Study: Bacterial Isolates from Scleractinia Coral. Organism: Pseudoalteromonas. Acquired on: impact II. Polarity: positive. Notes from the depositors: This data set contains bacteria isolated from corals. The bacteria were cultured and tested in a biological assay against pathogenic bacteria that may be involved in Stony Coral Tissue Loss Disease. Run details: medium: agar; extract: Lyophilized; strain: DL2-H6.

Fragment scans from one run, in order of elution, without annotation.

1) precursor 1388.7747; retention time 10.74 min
906.5068; 33
424.2451; 100
406.2348; 18
363.1926; 2
283.2263; 25
216.0639; 1

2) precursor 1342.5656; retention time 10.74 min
860.3002; 86
858.3004; 75
473.2722; 100
456.2449; 14
360.1877; 17
342.1772; 16
304.9990; 11
303.0018; 13
246.1452; 22
208.9591; 17

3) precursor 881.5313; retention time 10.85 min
881.5327; 100
863.5203; 11
691.4381; 5
519.3539; 21
501.3432; 4
448.3168; 22
388.2956; 3
370.2842; 3
262.1190; 3
148.0871; 3

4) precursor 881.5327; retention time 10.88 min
881.5331; 100
863.5237; 11
691.4376; 4
519.3545; 20
501.3433; 4
448.3168; 22
388.2977; 4
370.2864; 3
262.1194; 3
148.0866; 4

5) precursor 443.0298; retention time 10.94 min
443.0297; 100
387.9893; 11
368.9931; 80
249.9560; 22
166.9734; 3
131.0822; 4
114.0543; 2
86.0597; 5

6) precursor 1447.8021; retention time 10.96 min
965.5345; 21
483.2711; 20
465.2607; 17
447.2505; 15
311.2577; 100
155.0095; 1

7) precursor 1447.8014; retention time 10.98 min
965.5327; 20
483.2708; 17
465.2601; 16
447.2502; 13
311.2574; 100
229.0458; 1

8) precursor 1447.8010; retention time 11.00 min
965.5336; 21
947.5248; 1
483.2712; 17
465.2610; 16
447.2498; 14
311.2578; 100
229.0467; 1
155.0117; 1

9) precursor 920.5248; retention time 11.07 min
438.2611; 48
298.2458; 18
297.2422; 100
266.2481; 1

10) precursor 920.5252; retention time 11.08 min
438.2610; 51
298.2455; 19
297.2422; 100
266.2477; 1

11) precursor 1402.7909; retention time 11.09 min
920.5247; 24
438.2614; 45
298.2457; 19
297.2423; 100

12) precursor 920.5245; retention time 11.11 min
439.2640; 11
438.2608; 50
298.2455; 19
297.2421; 100
266.2475; 1

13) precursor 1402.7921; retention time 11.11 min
920.5251; 25
438.2610; 44
298.2456; 18
297.2422; 100

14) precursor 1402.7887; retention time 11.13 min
920.5244; 26
438.2608; 44
297.2421; 100

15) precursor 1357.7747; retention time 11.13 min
1357.7792; 2
875.5139; 30
438.2612; 36
297.2419; 100

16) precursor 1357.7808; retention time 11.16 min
1357.7833; 2
875.5131; 31
438.2606; 37
297.2418; 100

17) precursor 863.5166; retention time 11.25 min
863.5140; 10
438.2612; 48
426.2612; 39
297.2424; 34
285.2425; 100
216.0637; 3
155.0109; 1

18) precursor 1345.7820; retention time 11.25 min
1345.7828; 4
863.5151; 62
438.2612; 69
426.2617; 37
420.2504; 11
297.2426; 23
285.2422; 100
216.0637; 2

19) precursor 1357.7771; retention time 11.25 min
1357.7804; 3
875.5147; 44
438.2612; 100
420.2510; 17
297.2423; 31
216.0627; 2

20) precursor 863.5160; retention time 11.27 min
863.5142; 10
438.2611; 50
426.2611; 43
420.2520; 2
377.2093; 1
297.2425; 35
285.2423; 100
266.2487; 2
216.0630; 3
155.0100; 1

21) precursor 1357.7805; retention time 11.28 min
1357.7781; 3
875.5137; 42
438.2613; 100
420.2509; 18
297.2421; 26
216.0628; 1

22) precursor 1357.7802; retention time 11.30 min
1357.7804; 3
920.5243; 1
875.5140; 45
438.2612; 100
420.2508; 17
377.2085; 2
297.2421; 29
266.2481; 1

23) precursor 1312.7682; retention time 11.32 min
1312.7682; 9
886.3127; 1
875.5131; 38
438.2611; 100
420.2509; 17
331.0161; 2
297.2425; 29
266.2481; 1
131.0488; 1

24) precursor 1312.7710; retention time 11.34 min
1312.7703; 12
875.5150; 17
473.2723; 2
438.2609; 100
420.2512; 8
297.2418; 8

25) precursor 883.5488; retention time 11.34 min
883.5479; 100
865.5352; 10
521.3696; 15
473.2717; 6
450.3323; 15
329.0169; 3
234.9742; 5
148.0867; 3

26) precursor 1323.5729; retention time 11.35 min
1323.5695; 53
1321.5712; 40
886.3145; 20
884.3169; 21
473.2713; 100
438.2613; 21
331.0155; 39
329.0168; 45
246.1453; 21
131.0490; 17

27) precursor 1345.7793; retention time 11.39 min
1345.7793; 4
875.5120; 32
863.5135; 25
438.2610; 100
426.2612; 24
420.2502; 19
297.2420; 26
285.2414; 12
216.0620; 2

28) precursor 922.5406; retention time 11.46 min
922.5375; 1
427.2639; 20
426.2605; 100
408.2501; 5
365.2081; 4
297.2425; 1
285.2418; 62
254.2479; 4
155.0099; 2

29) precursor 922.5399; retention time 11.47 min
922.5379; 1
438.2608; 1
427.2642; 20
426.2608; 100
408.2504; 5
365.2092; 3
285.2421; 60
254.2474; 4
216.0628; 3
155.0102; 2

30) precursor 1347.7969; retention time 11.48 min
1347.7961; 3
922.5384; 2
851.5138; 40
426.2609; 100
408.2505; 18
365.2076; 2
285.2422; 26

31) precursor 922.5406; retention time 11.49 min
922.5396; 1
427.2644; 20
426.2612; 100
408.2509; 6
365.2088; 4
286.2459; 13
285.2425; 71
254.2480; 5
216.0633; 4
155.0100; 2

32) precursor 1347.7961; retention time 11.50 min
1347.7953; 3
922.5404; 2
851.5145; 39
426.2612; 100
408.2506; 19
365.2090; 2
285.2423; 25
216.0632; 1

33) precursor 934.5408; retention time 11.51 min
438.2609; 100
426.2610; 77
297.2423; 70
285.2426; 49
216.0634; 6
155.0101; 6

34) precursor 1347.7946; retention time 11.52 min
1347.7970; 3
922.5417; 2
851.5163; 40
426.2619; 100
408.2510; 19
365.2089; 2
285.2425; 23

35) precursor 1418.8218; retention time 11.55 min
922.5405; 42
426.2614; 100
408.2519; 18
285.2426; 28
216.0627; 2

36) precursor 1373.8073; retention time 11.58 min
1373.8120; 5
877.5312; 49
452.2780; 43
434.2669; 1
426.2621; 52
408.2516; 10
311.2583; 100
285.2426; 13
216.0628; 1

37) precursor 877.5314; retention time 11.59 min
877.5300; 9
452.2768; 48
426.2613; 35
311.2579; 100
285.2421; 25
254.2478; 2
216.0628; 3
155.0109; 1

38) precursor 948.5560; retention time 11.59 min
452.2769; 50
312.2615; 20
311.2582; 100
280.2641; 1
237.2217; 1

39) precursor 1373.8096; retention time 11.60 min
1373.8096; 6
877.5299; 54
452.2769; 45
426.2616; 51
408.2511; 10
311.2579; 100
285.2421; 13
216.0630; 2

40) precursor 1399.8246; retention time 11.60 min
1399.8251; 3
948.5567; 1
903.5459; 30
452.2768; 47
434.2660; 1
312.2613; 19
311.2578; 100

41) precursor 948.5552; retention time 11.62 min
453.2800; 11
452.2767; 50
312.2612; 20
311.2578; 100
280.2633; 1
216.0631; 1

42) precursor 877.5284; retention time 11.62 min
877.5307; 9
452.2767; 43
426.2609; 34
311.2582; 100
285.2429; 28
216.0632; 3

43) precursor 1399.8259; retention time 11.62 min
1399.8260; 3
903.5464; 27
452.2768; 49
434.2671; 1
312.2611; 19
311.2579; 100
216.0628; 1

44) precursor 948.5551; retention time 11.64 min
495.2852; 1
453.2797; 12
452.2765; 52
312.2609; 20
311.2578; 100
280.2634; 1

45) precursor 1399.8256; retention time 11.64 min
1399.8259; 3
903.5452; 27
452.2767; 50
434.2658; 1
312.2608; 19
311.2576; 100

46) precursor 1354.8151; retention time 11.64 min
1354.8153; 8
903.5455; 26
452.2768; 42
311.2578; 100

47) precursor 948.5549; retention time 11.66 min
495.2854; 1
453.2803; 12
452.2771; 51
312.2615; 19
311.2582; 100
280.2632; 1
237.2215; 1

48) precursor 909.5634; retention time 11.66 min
909.5651; 100
891.5529; 12
719.4699; 5
547.3854; 18
529.3763; 3
476.3490; 19
454.2832; 4
398.3166; 3
312.2617; 10
148.0866; 2

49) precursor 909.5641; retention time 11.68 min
909.5676; 100
891.5576; 11
719.4717; 5
547.3872; 19
529.3774; 3
476.3498; 17
453.2818; 4
398.3169; 3
312.2618; 11
148.0877; 3

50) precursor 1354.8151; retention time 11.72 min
1354.8160; 19
903.5458; 21
452.2773; 100
311.2581; 77

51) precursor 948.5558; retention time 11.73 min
495.2844; 2
453.2795; 13
452.2761; 56
312.2610; 20
311.2576; 100
280.2626; 1
216.0625; 1

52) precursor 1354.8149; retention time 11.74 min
1354.8173; 20
903.5454; 22
452.2770; 100
311.2579; 78

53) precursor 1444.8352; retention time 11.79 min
948.5558; 42
946.5517; 11
495.2856; 4
452.2767; 100
434.2665; 11
311.2576; 94
216.0629; 1

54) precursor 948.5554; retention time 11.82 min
495.2853; 4
453.2794; 22
452.2759; 100
434.2662; 4
391.2237; 2
311.2574; 65
280.2631; 4
237.2207; 2
216.0630; 3
155.0101; 2

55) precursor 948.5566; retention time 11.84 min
495.2850; 5
453.2793; 23
452.2761; 100
434.2663; 5
391.2235; 2
311.2576; 63
280.2629; 4
237.2216; 2
216.0629; 3
155.0102; 2

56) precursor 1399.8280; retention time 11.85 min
1399.8235; 3
903.5444; 32
452.2765; 100
434.2660; 15
391.2241; 2
311.2576; 27
216.0635; 1

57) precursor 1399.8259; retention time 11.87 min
1399.8240; 3
903.5452; 35
452.2764; 100
434.2661; 15
391.2235; 2
311.2574; 24

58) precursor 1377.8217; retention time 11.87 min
1354.8134; 6
903.5443; 21
452.2767; 100
434.2672; 9
311.2590; 12

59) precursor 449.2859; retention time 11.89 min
434.2663; 23
391.2245; 6
311.2577; 100
280.2633; 12
216.0629; 4
135.1168; 3
121.1009; 3
97.1011; 3
95.0854; 3
83.0857; 3

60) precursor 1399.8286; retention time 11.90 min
1399.8235; 3
948.5551; 1
903.5447; 38
452.2764; 100
434.2658; 15
391.2238; 2
311.2574; 23
216.0631; 1

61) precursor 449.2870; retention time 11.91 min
434.2670; 24
391.2251; 6
311.2582; 100
280.2638; 12
216.0632; 4
155.0103; 3
121.1013; 3
97.1011; 3
95.0857; 3
83.0857; 3

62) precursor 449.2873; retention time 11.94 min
434.2666; 23
391.2247; 6
311.2583; 100
280.2640; 12
216.0630; 4
155.0105; 3
135.1167; 3
121.1012; 3
95.0857; 3
83.0855; 3

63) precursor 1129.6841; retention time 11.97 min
903.5447; 62
452.2775; 100
434.2671; 20
311.2582; 80
216.0622; 5

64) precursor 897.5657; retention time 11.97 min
897.5632; 33
452.2769; 100
311.2579; 90
155.0112; 4

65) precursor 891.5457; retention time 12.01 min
891.5456; 15
452.2765; 66
440.2758; 49
311.2579; 44
299.2578; 100
216.0633; 5

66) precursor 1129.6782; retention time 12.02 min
903.5450; 57
452.2770; 100
434.2668; 20
311.2582; 79
216.0639; 4

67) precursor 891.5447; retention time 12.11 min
891.5470; 22
452.2769; 100
440.2769; 79
434.2671; 4
422.2673; 4
311.2579; 66
299.2580; 61
280.2639; 4
216.0633; 6
155.0105; 4

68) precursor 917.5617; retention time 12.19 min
917.5632; 10
466.2928; 44
452.2774; 40
434.2665; 2
327.2803; 2
325.2739; 100
311.2581; 30
280.2635; 2
216.0631; 3
155.0105; 1

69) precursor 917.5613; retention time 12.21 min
917.5620; 9
466.2925; 43
452.2769; 41
434.2665; 2
325.2739; 100
311.2581; 29
280.2643; 2
216.0636; 3
155.0099; 1

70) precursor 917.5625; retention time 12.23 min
917.5604; 10
466.2920; 43
452.2763; 42
434.2648; 2
325.2733; 100
311.2577; 31
294.2795; 2
280.2641; 2
216.0629; 3
155.0098; 1

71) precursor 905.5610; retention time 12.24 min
905.5593; 11
466.2917; 43
452.2762; 29
440.2764; 32
325.2731; 100
311.2585; 21
299.2576; 29
268.2632; 2
216.0632; 4

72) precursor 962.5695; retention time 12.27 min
960.5672; 2
495.2847; 1
466.2913; 48
326.2766; 21
325.2728; 100
294.2784; 1

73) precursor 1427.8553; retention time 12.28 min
1427.8551; 4
931.5753; 30
466.2920; 50
325.2730; 100
216.0623; 1

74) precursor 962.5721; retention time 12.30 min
960.5714; 1
466.2922; 50
326.2769; 21
325.2736; 100
294.2795; 1
216.0627; 1

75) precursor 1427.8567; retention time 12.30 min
1427.8593; 4
931.5765; 30
466.2927; 49
325.2735; 100
216.0629; 1

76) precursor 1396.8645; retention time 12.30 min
1396.8616; 9
931.5751; 22
466.2929; 44
401.3373; 3
325.2734; 100

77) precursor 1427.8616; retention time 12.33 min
1427.8572; 5
931.5777; 36
466.2935; 52
448.2824; 2
325.2737; 100
216.0626; 1

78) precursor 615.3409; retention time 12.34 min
615.3398; 54
311.2586; 10
207.1130; 40
136.0757; 100
72.0443; 5

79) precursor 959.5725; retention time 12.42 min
959.5712; 13
494.2869; 39
466.2922; 66
353.2682; 100
325.2735; 49
237.2219; 4
216.0639; 3
155.0101; 2

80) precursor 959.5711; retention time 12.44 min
959.5707; 12
494.2870; 37
466.2917; 54
353.2682; 100
325.2737; 40
237.2213; 3
216.0619; 2
155.0102; 2

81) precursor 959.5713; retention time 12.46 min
959.5691; 13
494.2868; 37
466.2917; 44
448.2810; 2
353.2681; 100
325.2731; 35
294.2784; 2
237.2209; 3
216.0634; 2
155.0104; 1

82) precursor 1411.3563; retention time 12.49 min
1396.8636; 5
931.5755; 20
494.2870; 16
466.2925; 100
353.2681; 15

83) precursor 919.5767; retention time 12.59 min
919.5770; 27
466.2923; 100
454.2925; 65
452.2765; 8
436.2821; 4
325.2736; 67
313.2732; 70
311.2578; 8
216.0634; 7
155.0101; 5

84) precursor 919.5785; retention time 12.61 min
919.5744; 25
466.2916; 100
454.2917; 67
452.2762; 9
325.2734; 71
313.2733; 67
311.2583; 7
294.2786; 5
216.0631; 9
155.0096; 5

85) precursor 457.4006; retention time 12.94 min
457.3996; 100
116.0704; 43
112.0755; 7
88.0762; 4
70.0653; 14

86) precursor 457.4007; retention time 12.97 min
457.3989; 100
116.0706; 47
112.0758; 7
88.0752; 4
70.0648; 14

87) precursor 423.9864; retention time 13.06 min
423.9849; 100
325.2733; 24
155.0099; 35
98.9839; 21
81.0694; 5

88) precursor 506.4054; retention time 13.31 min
506.4048; 47
132.1017; 20
104.1069; 100
86.0966; 3

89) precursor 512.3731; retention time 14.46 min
512.3727; 21
493.2697; 11
348.2423; 100
311.1887; 25
230.1346; 24
164.0338; 9
131.0014; 12
112.0277; 19
97.1014; 4
81.0695; 6

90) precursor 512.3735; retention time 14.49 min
512.3721; 16
348.2422; 100
311.1901; 27
293.1798; 24
230.1356; 23
193.1161; 11
164.0337; 9
131.0019; 10
112.0279; 17
83.0854; 7

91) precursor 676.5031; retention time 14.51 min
512.3722; 28
367.2141; 1
351.2508; 100
348.2425; 60
311.2582; 2
294.2057; 2
230.1348; 10
193.1162; 1

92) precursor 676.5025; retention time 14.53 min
512.3721; 28
351.2504; 100
348.2422; 54
311.2606; 2
294.2066; 2
230.1349; 11

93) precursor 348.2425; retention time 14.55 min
348.2424; 100
311.1910; 26
237.2223; 38
219.2109; 15
131.0018; 24
95.0855; 17

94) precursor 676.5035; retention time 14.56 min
512.3719; 26
351.2507; 100
348.2426; 51
311.2580; 2
294.2075; 3
230.1354; 12

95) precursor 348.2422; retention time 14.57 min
348.2420; 100
311.1896; 28
237.2207; 27
131.0017; 23
95.0860; 13
83.0852; 10

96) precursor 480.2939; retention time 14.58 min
183.0771; 100
165.0662; 78
157.0989; 41
145.1013; 35
140.0709; 81
121.1007; 49
109.1008; 59
107.0491; 97
93.0700; 37
79.0549; 45

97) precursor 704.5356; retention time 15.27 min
533.3948; 20
365.2661; 100
362.2582; 39
294.2058; 1
237.1433; 6

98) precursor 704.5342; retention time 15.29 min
533.3950; 20
365.2659; 100
362.2579; 42
237.1429; 6

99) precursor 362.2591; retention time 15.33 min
362.2589; 100
329.2516; 21
325.2067; 27
251.2369; 41
131.0015; 26
95.0857; 16
81.0705; 16

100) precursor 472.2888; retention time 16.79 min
472.2846; 11
440.2623; 10
277.2545; 5
216.1387; 20
164.0164; 100
95.0856; 5

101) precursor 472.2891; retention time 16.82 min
472.2877; 12
440.2617; 10
309.2782; 7
277.2519; 6
216.1386; 24
164.0164; 100
146.0602; 11
109.1012; 3
95.0859; 5
81.0700; 4

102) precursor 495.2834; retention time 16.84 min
495.2852; 36
477.2745; 15
331.2604; 41
229.1593; 3
185.9984; 100
183.0768; 6
166.0500; 5
145.0655; 3
109.1011; 5
107.0492; 8

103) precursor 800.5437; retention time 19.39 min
800.5452; 34
440.3120; 43
308.2580; 54
185.0550; 21
156.0769; 5
133.0607; 100
87.0550; 10

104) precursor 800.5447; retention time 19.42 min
800.5444; 34
440.3113; 39
308.2584; 64
185.0558; 25
156.0771; 5
133.0606; 100
87.0553; 11

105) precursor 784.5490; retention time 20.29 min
784.5482; 23
652.4958; 98
472.2842; 35
312.2363; 21
284.2411; 17
256.2631; 34
133.0606; 100
132.0479; 21
114.0371; 20
87.0560; 15

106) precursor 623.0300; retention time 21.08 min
540.0059; 48
415.9741; 17
393.9706; 32
366.2640; 100
334.2371; 70

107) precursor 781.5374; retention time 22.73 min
781.5367; 100
779.5211; 14
477.2621; 8
409.1984; 15
272.1020; 4

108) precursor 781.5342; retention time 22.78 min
781.5374; 100
779.5237; 22
409.1994; 48
257.0776; 5

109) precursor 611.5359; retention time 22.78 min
611.5359; 82
356.0701; 15
355.0702; 46
299.0624; 16
285.0102; 18
239.0954; 15
221.0848; 23
149.0454; 18
115.0866; 100
73.0468; 31

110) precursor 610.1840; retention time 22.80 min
610.1821; 31
355.0697; 45
285.0101; 26
281.0512; 21
266.9995; 24
221.0849; 27
149.0446; 24
147.0652; 21
115.0865; 100
73.0466; 52

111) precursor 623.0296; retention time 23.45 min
540.0063; 85
393.9713; 38
115.0868; 100

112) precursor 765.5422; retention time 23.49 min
765.5423; 100
763.5260; 20
198.9748; 4
101.0711; 74

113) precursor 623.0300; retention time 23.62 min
540.0076; 47
393.9729; 19
331.9524; 23
115.0867; 100

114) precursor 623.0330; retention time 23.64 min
540.0062; 40
393.9701; 20
115.0869; 100

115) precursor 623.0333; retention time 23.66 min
540.0053; 48
475.9934; 19
393.9686; 14
331.9544; 13
115.0866; 100

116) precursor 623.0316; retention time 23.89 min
540.0057; 100
455.9893; 35
393.9708; 48
331.9530; 40
115.0866; 100

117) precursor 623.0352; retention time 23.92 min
540.0060; 100
393.9698; 52
331.9535; 39
289.9424; 23
115.0859; 99
